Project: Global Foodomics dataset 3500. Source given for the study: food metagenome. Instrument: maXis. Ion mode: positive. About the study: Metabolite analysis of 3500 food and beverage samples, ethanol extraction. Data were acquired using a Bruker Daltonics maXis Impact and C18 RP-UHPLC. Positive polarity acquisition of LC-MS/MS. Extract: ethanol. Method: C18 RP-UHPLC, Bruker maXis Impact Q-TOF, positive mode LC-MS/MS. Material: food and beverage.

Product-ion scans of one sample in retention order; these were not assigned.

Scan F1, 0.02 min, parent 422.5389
98.9743 / 14; 112.9930 / 16; 131.0009 / 100; 149.0114 / 35; 167.0221 / 19; 393.9757 / 16

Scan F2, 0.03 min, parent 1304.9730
683.9482 / 20; 684.9527 / 4; 685.9557 / 11; 701.9608 / 100; 702.9648 / 12; 703.9590 / 38; 704.9688 / 4; 711.9563 / 20; 712.9564 / 5; 713.9521 / 11; 1304.9730 / 24

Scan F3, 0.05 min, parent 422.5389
98.9741 / 15; 112.9923 / 33; 131.0013 / 100; 149.0114 / 43; 167.0208 / 17; 220.9355 / 10

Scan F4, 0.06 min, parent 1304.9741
683.9500 / 14; 685.9514 / 6; 701.9627 / 100; 702.9650 / 12; 703.9602 / 37; 704.9556 / 7; 711.9538 / 17; 713.9541 / 10; 1304.9644 / 18

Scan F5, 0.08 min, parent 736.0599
115.0376 / 11; 131.0016 / 17; 149.0123 / 9; 377.0170 / 12; 622.0300 / 42; 623.0324 / 8; 644.0106 / 100; 645.0129 / 19

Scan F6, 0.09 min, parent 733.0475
115.0358 / 15; 131.0007 / 20; 149.0112 / 11; 377.0153 / 16; 602.0198 / 7; 622.0301 / 41; 623.0318 / 4; 644.0103 / 100; 645.0114 / 11

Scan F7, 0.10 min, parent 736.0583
115.0356 / 5; 131.0010 / 9; 149.0116 / 10; 377.0178 / 11; 622.0261 / 38; 623.0350 / 7; 644.0096 / 100; 645.0131 / 15

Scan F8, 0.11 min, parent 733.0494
115.0362 / 18; 131.0011 / 19; 149.0131 / 9; 377.0155 / 7; 602.0197 / 6; 622.0325 / 50; 623.0305 / 9; 644.0092 / 100; 645.0134 / 13

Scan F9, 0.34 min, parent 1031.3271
182.0810 / 7; 353.0930 / 4; 365.1064 / 10; 527.1578 / 16; 689.2110 / 100; 690.2147 / 29; 691.2179 / 7

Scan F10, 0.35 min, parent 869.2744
165.0543 / 5; 182.0813 / 21; 353.0919 / 21; 365.1064 / 51; 366.1084 / 7; 524.1502 / 9; 524.6516 / 5; 527.1579 / 100; 528.1609 / 21; 529.1630 / 5

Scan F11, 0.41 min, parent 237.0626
84.9608 / 8; 85.0287 / 15; 89.9388 / 5; 97.0272 / 13; 98.9749 / 35; 101.0074 / 7; 110.9751 / 27; 112.9916 / 12; 116.9857 / 8; 119.0178 / 5; 127.0377 / 7; 128.0227 / 6; 128.9860 / 12; 131.0014 / 100; 143.0006 / 13; 149.0117 / 58; 158.9960 / 11; 164.9855 / 10; 167.0258 / 8; 170.9960 / 18; 177.0058 / 10; 182.9958 / 13; 189.0057 / 14; 191.0237 / 29; 201.0085 / 18; 203.0200 / 6; 209.0353 / 6; 219.0160 / 7

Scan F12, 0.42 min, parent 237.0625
81.0354 / 7; 82.9815 / 9; 84.9612 / 6; 85.0301 / 11; 97.0288 / 6; 98.9755 / 49; 105.0212 / 6; 108.0171 / 5; 110.9751 / 37; 116.9639 / 6; 119.0185 / 9; 124.9910 / 6; 128.9856 / 10; 131.0012 / 100; 143.0026 / 5; 146.0608 / 8; 149.0125 / 40; 152.9871 / 7; 158.9975 / 18; 161.0086 / 5; 161.0270 / 6; 164.9831 / 7; 167.0246 / 11; 170.9950 / 23; 182.9962 / 10; 191.0218 / 19; 201.0076 / 21; 219.0176 / 11

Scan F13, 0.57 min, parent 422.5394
98.9754 / 17; 112.9895 / 14; 131.0015 / 100; 149.0118 / 40; 167.0253 / 15; 203.0505 / 22; 219.0155 / 7; 248.9813 / 6; 252.0637 / 7; 261.0281 / 9; 331.9484 / 6; 333.0829 / 8; 351.9626 / 6; 365.1055 / 33; 366.1078 / 7; 393.9723 / 7; 413.9857 / 8

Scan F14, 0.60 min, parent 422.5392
82.9808 / 10; 98.9766 / 18; 100.9927 / 7; 112.9898 / 13; 116.9853 / 5; 125.9910 / 7; 127.0399 / 5; 131.0027 / 100; 149.0129 / 36; 167.0257 / 13; 185.0423 / 5; 189.0061 / 5; 203.0529 / 17; 207.0041 / 5; 219.0145 / 8; 241.0740 / 7; 261.0284 / 12; 365.1052 / 44; 366.1065 / 6; 377.0199 / 5; 393.9663 / 6

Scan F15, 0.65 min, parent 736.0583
115.0363 / 12; 131.0025 / 6; 622.0303 / 10; 644.0099 / 100; 645.0132 / 12

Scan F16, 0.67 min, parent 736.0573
115.0371 / 8; 131.0004 / 7; 622.0241 / 15; 644.0099 / 100; 645.0110 / 15

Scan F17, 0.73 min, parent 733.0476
115.0364 / 11; 131.0018 / 11; 377.0191 / 6; 622.0297 / 18; 644.0123 / 100; 645.0145 / 10

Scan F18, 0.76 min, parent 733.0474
115.0366 / 8; 131.0019 / 6; 377.0151 / 4; 622.0280 / 16; 644.0093 / 100; 645.0110 / 9

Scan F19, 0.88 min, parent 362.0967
69.0333 / 5; 97.0303 / 5; 140.9878 / 4; 145.0552 / 4; 158.9969 / 6; 170.9976 / 7; 177.0069 / 5; 185.0432 / 20; 191.0401 / 5; 201.0075 / 5; 203.0523 / 100; 261.0287 / 5

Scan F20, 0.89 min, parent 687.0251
128.9695 / 34; 163.0605 / 57; 347.0981 / 52; 365.1106 / 54; 509.1566 / 32; 527.1696 / 54; 622.0294 / 100; 623.0392 / 39

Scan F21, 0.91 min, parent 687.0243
163.0583 / 46; 347.1011 / 54; 365.1050 / 61; 509.1471 / 51; 622.0292 / 100

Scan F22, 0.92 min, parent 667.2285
145.0500 / 10; 163.0598 / 10; 540.0087 / 5; 622.0283 / 100; 623.0307 / 17

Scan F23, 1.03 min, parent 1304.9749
365.1046 / 20; 683.9594 / 20; 685.9602 / 11; 701.9598 / 100; 702.9594 / 11; 703.9620 / 60; 704.9672 / 5; 711.9530 / 22; 713.9546 / 8; 1304.9769 / 24

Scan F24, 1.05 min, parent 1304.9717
365.1078 / 5; 683.9514 / 27; 685.9421 / 9; 701.9580 / 100; 702.9675 / 10; 703.9576 / 44; 711.9532 / 19; 713.9586 / 13; 1304.9669 / 24

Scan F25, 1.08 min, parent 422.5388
98.9749 / 8; 112.9895 / 20; 131.0012 / 100; 132.0033 / 8; 149.0118 / 37; 167.0216 / 12; 203.0510 / 6; 270.9778 / 5; 274.9322 / 4; 331.9512 / 5; 352.9453 / 5; 365.1084 / 11; 393.9686 / 10; 413.9819 / 4; 415.9714 / 7

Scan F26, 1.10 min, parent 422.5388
98.9739 / 10; 99.9965 / 5; 112.9913 / 16; 118.9997 / 4; 131.0019 / 100; 132.0047 / 5; 149.0121 / 45; 167.0226 / 12; 203.0528 / 4; 289.9402 / 6; 290.9236 / 4; 365.1019 / 6; 393.9745 / 5; 395.9717 / 6; 413.9873 / 4; 415.9689 / 4

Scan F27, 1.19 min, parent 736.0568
115.0362 / 11; 131.0017 / 14; 149.0129 / 5; 377.0184 / 10; 602.0228 / 4; 622.0289 / 27; 644.0093 / 100; 645.0138 / 15

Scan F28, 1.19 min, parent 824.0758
188.0712 / 29; 189.0716 / 5; 203.0532 / 58; 205.0969 / 12; 622.0283 / 100; 623.0313 / 15; 644.0098 / 22

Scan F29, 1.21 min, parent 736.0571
115.0368 / 9; 131.0017 / 9; 149.0127 / 7; 377.0172 / 10; 622.0288 / 20; 644.0102 / 100; 645.0176 / 18

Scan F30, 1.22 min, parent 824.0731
146.0615 / 4; 188.0703 / 31; 203.0522 / 46; 204.0582 / 5; 205.0991 / 12; 622.0287 / 100; 623.0274 / 14; 644.0099 / 20
